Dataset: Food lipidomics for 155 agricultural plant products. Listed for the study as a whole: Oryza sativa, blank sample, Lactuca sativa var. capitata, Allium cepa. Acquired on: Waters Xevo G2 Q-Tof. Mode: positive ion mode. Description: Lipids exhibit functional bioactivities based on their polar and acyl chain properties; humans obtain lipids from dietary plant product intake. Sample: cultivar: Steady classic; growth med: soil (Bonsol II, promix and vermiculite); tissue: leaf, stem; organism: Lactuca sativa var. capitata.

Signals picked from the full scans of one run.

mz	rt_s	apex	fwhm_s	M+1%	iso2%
167.0343	611	4.2e2	3	-	-
893.5547	611	4.1e2	4	-	-
1048.9083	612	1.4e3	5	75	-
871.5729	612	1.1e3	6	-	-
147.9273	612	8.3e2	2	-	-
714.4809	612	8.1e2	2	-	-
190.9553	612	6.1e2	4	-	-
688.4927	612	4.0e2	4	-	-
887.8508	612	3.4e2	2	-	-
155.1182	612	3.2e2	2	-	-
713.5067	612	3.0e2	7	-	-
1050.9256	612	4.9e2	2	-	-
695.4586	612	4.0e2	8	-	-
712.4820	613	8.1e2	3	-	-
872.5946	613	7.0e2	1	-	-
892.5475	613	3.6e2	2	-	-
170.1288	614	1.0e3	10	-	-
183.1470	614	5.8e2	2	-	-
392.2870	614	4.0e2	3	-	-
537.4488	614	3.9e2	2	-	-
688.4720	614	3.3e2	3	-	-
536.4319	614	6.8e2	1	-	-
690.4753	614	4.6e2	2	-	-
327.0731	614	4.1e2	2	-	-
691.5001	615	3.0e2	3	-	-
690.5097	615	9.9e2	5	-	-
147.9319	615	8.6e2	10	-	-
716.5191	615	5.4e2	4	-	-
689.4938	615	3.3e2	2	-	-
151.1198	616	3.5e2	2	-	-
893.5376	616	6.5e2	2	-	-
688.4915	616	6.7e2	3	-	-
758.5725	616	5.1e2	1	-	-
149.0193	616	4.7e2	2	-	-
183.1508	616	3.4e2	7	-	-
673.4751	616	3.3e2	2	-	-
128.1074	616	3.2e2	3	-	-
338.3432	616	3.0e2	4	-	-
190.9592	617	7.5e2	6	-	-
537.4376	617	3.5e2	2	-	-
690.5009	617	1.2e3	2	-	-
871.5771	617	1.2e3	5	-	-
169.1307	617	4.4e2	2	-	-
782.5704	617	3.5e2	2	-	-
715.5084	617	5.9e2	2	-	-
758.5648	617	3.9e2	2	-	-
794.7787	617	3.4e2	2	-	-
717.4559	617	3.0e2	3	-	-
713.4824	618	5.1e2	2	-	-
836.8475	618	4.1e2	2	-	-
209.0839	618	4.5e2	1	-	-
167.0358	618	3.6e2	4	-	-
893.5680	618	3.1e2	3	-	-
712.4913	618	8.0e2	4	-	-
782.5574	618	3.5e2	2	-	-
696.4674	618	3.3e2	2	-	-
125.1054	619	3.0e2	5	-	-
872.6012	619	7.8e2	2	-	-
241.2083	619	4.3e2	4	-	-
835.8161	619	3.2e2	4	-	-
190.9574	619	9.6e2	4	-	-
691.5127	619	4.7e2	4	-	-
894.5388	619	3.6e2	3	-	-
834.8273	620	7.1e2	3	-	-
450.3560	620	5.9e2	2	-	-
695.4560	620	5.7e2	2	-	-
693.4275	620	4.3e2	2	-	-
873.5808	620	3.7e2	3	-	-
713.5012	620	3.5e2	2	-	-
784.5908	620	3.4e2	2	-	-
1049.8972	620	5.7e2	1	-	-
409.3815	620	4.4e2	9	-	-
758.5815	620	3.2e2	3	-	-
391.2905	620	1.3e3	2	-	-
536.4562	620	3.5e2	3	-	-
836.8352	620	6.8e2	4	-	-
860.8218	620	4.0e2	3	-	-
861.8549	620	3.8e2	3	-	-
716.5011	620	3.7e2	3	-	-
893.5298	621	6.4e2	4	-	-
537.4361	621	6.0e2	2	-	-
860.8531	621	5.6e2	3	-	-
715.5147	621	3.2e2	3	-	-
1322.2275	621	3.1e2	5	-	-
536.4345	621	5.0e2	3	-	-
171.1493	621	4.3e2	2	-	-
960.8875	622	3.4e2	6	-	-
714.5038	622	1.1e3	7	-	-
712.4993	622	7.0e2	5	-	-
169.1312	622	6.1e2	3	-	-
710.4881	622	3.4e2	1	-	-
111.0921	622	3.3e2	2	-	-
716.5324	622	3.2e2	2	-	-
167.0324	622	3.8e2	6	-	-
199.1714	622	3.0e2	9	-	-
819.8153	623	6.0e2	1	-	-
893.5576	623	5.8e2	2	-	-
871.5956	623	7.4e2	5	-	-
691.5110	623	5.2e2	3	32	-
392.2907	623	3.0e2	2	-	-
188.9589	623	9.0e2	5	-	-
167.0361	623	5.3e2	2	-	-
877.8518	623	3.6e2	2	-	-
171.1398	623	3.5e2	2	-	-
409.3852	623	3.4e2	3	-	-
1205.0526	624	6.9e2	2	86	40
183.1444	624	8.7e2	2	-	-
536.4296	624	6.3e2	2	-	-
169.1343	624	5.4e2	10	-	-
834.8088	624	3.6e2	2	-	-
893.5406	624	6.2e2	3	-	-
169.1257	624	5.2e2	3	-	-
690.5022	624	9.4e2	4	-	-
241.2007	624	4.3e2	2	-	-
986.9001	624	3.1e2	2	-	-
782.5667	625	4.0e2	9	45	-
961.8975	625	3.7e2	4	-	-
111.0884	625	3.6e2	2	-	-
894.5447	625	3.4e2	3	-	-
691.4974	625	5.5e2	2	-	-
715.5067	625	4.5e2	4	-	-
338.3381	625	4.0e2	2	-	-
170.1291	626	1.2e3	14	-	-
887.8449	626	1.2e3	3	28	11
536.4430	626	4.7e2	1	-	-
713.4841	626	4.5e2	2	-	-
207.1530	626	3.2e2	2	-	-
1206.0620	626	3.6e2	3	-	-
125.0972	626	5.1e2	1	-	-
691.4924	626	3.9e2	4	-	-
714.5138	627	9.6e2	2	58	69
149.9305	627	1.2e3	10	-	-
129.1020	627	3.9e2	2	-	-
697.4817	627	3.1e2	2	-	-
871.5758	627	1.2e3	12	-	-
241.1971	627	3.0e2	5	-	-
714.5015	627	1.1e3	9	-	-
151.1181	628	3.8e2	2	-	-
907.5362	628	3.5e2	2	-	-
128.1046	628	3.0e2	2	-	-
759.5717	628	3.7e2	7	-	-
171.1472	628	3.5e2	2	-	-
695.4822	628	4.6e2	2	-	-
715.5093	629	4.7e2	2	-	-
893.5225	629	6.1e2	4	-	-
155.1153	629	3.7e2	2	-	-
535.4177	629	5.9e2	1	-	-
713.4894	629	3.9e2	5	-	-
887.8706	630	4.7e2	3	-	-
171.1522	630	3.9e2	4	-	-
695.4714	630	5.3e2	2	-	-
575.5074	630	4.8e2	1	-	-
697.4761	630	3.4e2	2	-	-
536.4341	631	8.2e2	6	-	-
695.4642	631	7.3e2	1	-	-
872.5811	631	7.3e2	8	66	-
129.1030	631	5.0e2	3	-	-
149.9347	631	1.1e3	4	-	-
167.0318	631	6.2e2	2	-	-
409.3766	631	4.8e2	3	-	-
151.1225	631	3.4e2	3	-	-
717.4441	631	3.1e2	3	-	-
1219.0429	632	5.2e2	3	-	-
128.1069	632	3.2e2	3	-	-
409.3844	632	7.0e2	3	22	-
719.4762	632	3.2e2	2	-	-
715.5131	632	3.9e2	5	-	-
780.5471	632	3.5e2	4	-	-
199.1633	632	3.1e2	2	-	-
873.5527	632	5.1e2	3	-	-
893.5396	633	5.5e2	2	-	-
716.5034	633	3.3e2	2	-	-
190.9558	633	9.4e2	2	-	-
1322.2088	633	3.4e2	2	-	-
338.3425	634	4.1e2	2	-	-
717.4579	634	3.9e2	2	-	-
118.0867	634	3.5e2	2	-	-
129.1016	634	3.8e2	2	-	-
391.2838	634	1.5e3	32	-	-
599.5028	634	4.2e2	2	-	-
409.3826	635	6.2e2	5	-	-
894.5431	635	5.9e2	2	-	-
691.5060	635	5.6e2	8	-	-
714.5272	635	4.8e2	2	-	-
1125.0537	635	3.3e2	2	-	-
714.5047	635	1.0e3	3	-	-
872.5661	635	5.7e2	3	-	-
907.5016	635	3.4e2	1	-	-
171.1332	636	4.5e2	2	-	-
167.0354	636	4.0e2	5	-	-
894.5600	636	3.3e2	2	-	-
147.9316	636	1.0e3	9	-	-
125.1063	636	4.9e2	2	-	-
169.1350	637	7.9e2	3	-	-
871.5656	637	7.5e2	3	-	-
139.1234	637	3.4e2	3	-	-
688.4854	637	5.2e2	3	-	-
894.5340	637	4.5e2	3	-	-
279.1530	637	3.2e2	2	-	-
690.5027	638	1.1e3	8	-	-
782.5681	638	5.0e2	1	-	-
241.2053	638	4.2e2	2	-	-
190.9577	638	8.3e2	5	-	-
1128.0441	638	3.9e2	1	-	-
536.4315	638	6.6e2	4	-	-
912.8494	638	6.3e2	2	-	-
912.8818	639	7.8e2	4	86	-
241.1995	639	4.0e2	4	-	-
128.1085	639	3.6e2	3	-	-
188.9607	639	6.1e2	3	-	-
171.1486	639	5.6e2	1	-	-
169.1399	639	3.8e2	2	-	-
715.5142	639	5.9e2	3	41	-
338.3329	639	4.9e2	3	-	-
719.4610	639	3.2e2	3	-	-
111.0927	640	4.1e2	1	-	-
717.4426	640	3.4e2	2	-	-
786.5942	640	4.2e2	2	-	-
167.0311	640	3.9e2	3	-	-
207.1559	640	5.7e2	2	-	-
129.1041	640	4.5e2	3	-	-
714.5187	641	6.6e2	2	-	-
183.1504	641	3.5e2	2	-	-
125.1016	641	3.1e2	2	-	-
409.3775	641	7.1e2	3	-	-
1129.0499	641	4.5e2	3	-	-
139.1210	641	3.6e2	2	-	-
1217.9341	642	7.9e2	4	-	-
913.8670	642	5.1e2	2	-	-
190.9478	642	3.5e2	2	-	-
338.3457	642	3.0e2	3	-	-
690.5050	642	8.8e2	2	-	-
536.4160	642	5.0e2	2	-	-
695.4665	642	3.9e2	2	-	-
714.4863	642	4.6e2	2	-	-
912.8567	642	5.1e2	1	-	-
716.5101	643	4.0e2	3	-	-
715.5224	643	3.3e2	2	-	-
872.5766	643	6.6e2	9	-	-
1216.9371	643	3.9e2	8	-	-
1215.9176	643	5.6e2	4	-	-
893.5439	643	5.0e2	1	-	-
691.5185	643	3.9e2	2	-	-
1130.0545	643	3.1e2	2	40	-
207.1607	644	4.6e2	2	-	-
171.1408	644	4.3e2	3	-	-
758.5615	644	3.2e2	3	-	-
1129.0386	644	4.5e2	2	-	-
410.3856	644	3.2e2	2	-	-
147.9316	644	8.7e2	6	-	-
697.4762	644	4.0e2	3	-	-
190.9563	645	7.4e2	7	-	-
536.4364	645	5.9e2	3	-	-
129.1037	645	4.8e2	3	-	-
1129.0646	645	1.0e3	4	-	-
690.4967	645	1.2e3	3	-	-
149.0235	646	1.0e3	24	-	-
717.4381	646	3.6e2	2	-	-
691.5289	646	3.5e2	2	-	-
1218.9468	646	3.1e2	3	-	-
893.5556	646	5.8e2	2	-	-
758.5732	646	5.0e2	2	-	-
199.1703	646	3.6e2	3	-	-
690.5137	646	9.3e2	4	-	-
871.5744	647	1.2e3	7	-	-
892.5185	647	3.7e2	4	-	-
279.1546	647	4.2e2	1	-	-
171.1499	647	5.3e2	4	-	-
894.5481	648	5.4e2	2	-	-
688.5010	648	4.8e2	3	51	-
691.4991	648	3.5e2	3	-	-
717.4410	648	3.6e2	3	-	-
690.4982	649	1.1e3	3	-	-
783.5725	649	3.4e2	2	-	-
536.4286	649	5.8e2	3	-	-
715.5017	649	4.7e2	2	-	-
872.5849	649	6.2e2	4	-	-
1234.0907	649	1.0e3	4	-	-
1127.0810	649	4.2e2	2	-	-
209.0826	649	4.1e2	1	-	-
710.4712	650	3.1e2	3	-	-
129.1003	650	4.8e2	2	-	-
575.5001	650	4.3e2	3	-	-
114.0890	650	3.9e2	2	-	-
1235.0756	650	3.1e2	2	-	-
149.9307	650	1.4e3	6	-	-
1233.0896	650	1.0e3	5	-	-
536.4403	650	6.2e2	1	-	-
392.2900	650	3.8e2	2	-	-
128.1067	650	3.2e2	2	-	-
712.4914	650	4.4e2	2	-	-
171.1490	650	4.4e2	3	-	-
713.4865	650	3.5e2	3	-	-
170.1304	651	9.1e2	4	-	-
171.1449	651	6.4e2	2	-	-
151.1213	651	3.2e2	1	-	-
758.5545	651	3.3e2	2	-	-
695.4578	651	6.3e2	5	-	-
167.0300	651	5.1e2	4	-	-
409.3807	652	3.8e2	2	-	-
758.5703	652	4.0e2	1	-	-
714.5044	652	1.1e3	10	-	-
139.1209	652	3.3e2	2	-	-
536.4497	652	3.2e2	1	-	-
716.5214	653	3.7e2	2	-	-
169.1340	653	5.7e2	9	-	-
690.5089	654	1.1e3	7	49	-
871.5665	654	1.0e3	3	-	-
688.4798	654	4.8e2	3	-	-
715.5094	654	4.7e2	3	-	-
125.1076	654	3.4e2	4	-	-
716.5108	654	3.6e2	3	-	-
409.3832	655	3.4e2	2	-	-
338.3360	655	3.3e2	3	-	-
190.9579	655	8.3e2	6	-	-
872.5699	655	5.6e2	5	-	-
171.1493	655	4.1e2	4	-	-
688.4930	655	3.9e2	2	-	-
207.1590	655	3.6e2	1	-	-
1233.0873	655	3.1e2	4	-	-
167.0339	656	5.8e2	1	-	-
712.4824	656	5.8e2	2	-	-
758.5668	656	5.4e2	2	-	-
575.5149	656	3.4e2	4	-	-
151.1252	656	4.3e2	3	-	-
673.4725	656	3.7e2	1	-	-
149.0236	657	8.5e2	8	-	-
575.5007	657	4.8e2	3	-	-
241.2024	657	4.2e2	3	-	-
188.9587	657	1.1e3	8	-	-
536.4310	657	7.6e2	6	33	-
149.9308	657	1.1e3	9	-	-
715.4889	658	3.5e2	2	-	-
758.5936	658	3.0e2	1	-	-
714.5030	658	1.1e3	8	-	-
690.4878	658	4.9e2	1	-	-
914.8588	658	3.7e2	3	-	-
758.5539	658	3.5e2	5	-	-
536.4385	658	5.1e2	1	-	-
241.2081	659	3.3e2	2	-	-
688.4912	659	3.7e2	1	-	-
155.1111	659	3.5e2	1	-	-
780.5428	659	3.4e2	2	-	-
715.5054	659	5.8e2	2	-	-
392.2805	660	9.0e2	2	-	-
279.1584	660	5.0e2	3	-	-
691.5253	660	3.5e2	2	-	-
167.0303	660	3.2e2	1	-	-
893.5440	660	6.9e2	3	-	-
427.3750	660	3.5e2	2	-	-
183.1475	660	4.6e2	2	-	-
1248.0757	660	4.5e2	4	-	-
147.9315	660	1.4e3	4	-	-
712.4843	661	8.6e2	4	-	-
872.5851	661	4.2e2	2	-	-
717.4184	661	3.0e2	3	-	-
690.5002	661	1.1e3	3	-	-
713.5010	661	3.2e2	3	-	-
190.9561	661	9.7e2	8	-	-
715.5289	661	3.7e2	2	-	-
139.1174	661	3.4e2	2	-	-
782.5786	661	3.2e2	2	-	-
241.2051	662	5.8e2	3	-	-
171.1492	662	4.4e2	5	-	-
427.3837	662	3.6e2	1	-	-
717.4391	662	4.2e2	3	-	-
392.2923	662	3.8e2	2	-	-
894.5359	662	3.8e2	3	-	-
129.1011	662	4.9e2	3	-	-
167.0305	662	3.6e2	1	-	-
780.5610	662	3.3e2	2	-	-
169.1321	663	7.8e2	2	-	-
691.4980	663	5.0e2	3	-	-
536.4253	663	3.4e2	4	-	-
688.4783	663	6.1e2	4	-	-
536.4449	663	4.5e2	5	-	-
892.5284	663	3.8e2	1	-	-
716.5036	663	3.3e2	2	52	-
907.5229	663	5.7e2	1	-	-
241.2011	663	3.8e2	1	-	-
690.5025	664	9.3e2	7	-	-
688.4941	664	3.6e2	3	-	-
673.4792	664	3.3e2	3	-	-
149.0228	664	7.6e2	10	-	-
715.5122	664	5.7e2	2	-	-
155.1158	664	3.2e2	3	-	-
695.4625	665	4.6e2	4	-	-
758.5744	665	3.7e2	3	-	-
125.1079	665	4.0e2	2	-	-
697.4823	666	3.1e2	3	-	-
719.4543	666	3.1e2	2	-	-
714.5054	666	8.4e2	9	-	-
129.1026	666	4.1e2	2	-	-
691.5146	666	3.8e2	6	-	-
241.1976	666	4.4e2	2	-	-
279.1599	667	4.2e2	2	-	-
782.5732	667	3.1e2	2	-	-
872.5501	668	5.9e2	2	-	-
139.0427	668	3.6e2	2	-	-
871.5790	668	9.9e2	2	-	-
